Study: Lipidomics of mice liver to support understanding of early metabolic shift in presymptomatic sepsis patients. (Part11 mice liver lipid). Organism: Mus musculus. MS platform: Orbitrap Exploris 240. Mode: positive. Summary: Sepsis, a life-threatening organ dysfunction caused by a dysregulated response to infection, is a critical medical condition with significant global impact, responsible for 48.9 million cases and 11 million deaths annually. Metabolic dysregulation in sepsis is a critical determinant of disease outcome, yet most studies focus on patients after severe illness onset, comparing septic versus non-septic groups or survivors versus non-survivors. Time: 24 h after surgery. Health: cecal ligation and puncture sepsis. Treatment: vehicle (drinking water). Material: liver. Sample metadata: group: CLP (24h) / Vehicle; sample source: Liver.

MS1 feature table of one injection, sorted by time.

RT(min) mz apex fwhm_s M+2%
1.12 528.309 2.8e5 3 -
1.12 688.521 2.3e5 5 -
1.12 291.232 2.0e5 3 -
1.14 482.324 3.4e5 3 -
1.14 307.227 2.5e5 4 -
1.14 644.495 2.1e5 7 -
1.16 400.415 3.4e5 3 -
1.16 349.295 2.7e5 5 -
1.16 366.322 1.8e5 5 -
1.17 546.356 1.2e6 4 7
1.17 600.468 2.4e5 7 -
1.18 305.269 1.6e5 4 -
1.19 366.337 8.9e5 3 -
1.21 301.216 1.7e5 5 -
1.22 282.279 1.5e6 3 -
1.22 300.290 9.7e5 3 -
1.22 302.224 7.6e5 3 -
1.23 458.348 1.7e5 5 -
1.24 341.248 1.9e5 9 -
1.27 414.322 3.1e5 4 -
1.28 424.363 2.1e5 7 -
1.28 284.331 2.0e5 4 -
1.28 417.336 1.7e5 3 -
1.29 330.337 2.2e5 4 -
1.29 227.128 1.7e5 4 -
1.30 333.240 5.6e5 4 -
1.30 370.295 5.0e5 5 -
1.30 572.371 3.3e5 5 -
1.30 398.327 1.8e5 3 -
1.31 293.248 1.7e6 4 -
1.31 400.342 7.8e5 4 -
1.32 277.216 2.0e6 5 -
1.32 331.224 9.3e5 6 -
1.32 524.361 5.6e5 3 -
1.32 355.304 2.7e5 5 -
1.32 347.198 2.7e5 6 -
1.32 365.209 2.0e5 4 -
1.33 317.247 5.5e5 3 -
1.33 442.368 3.9e5 3 -
1.33 478.330 3.2e5 4 -
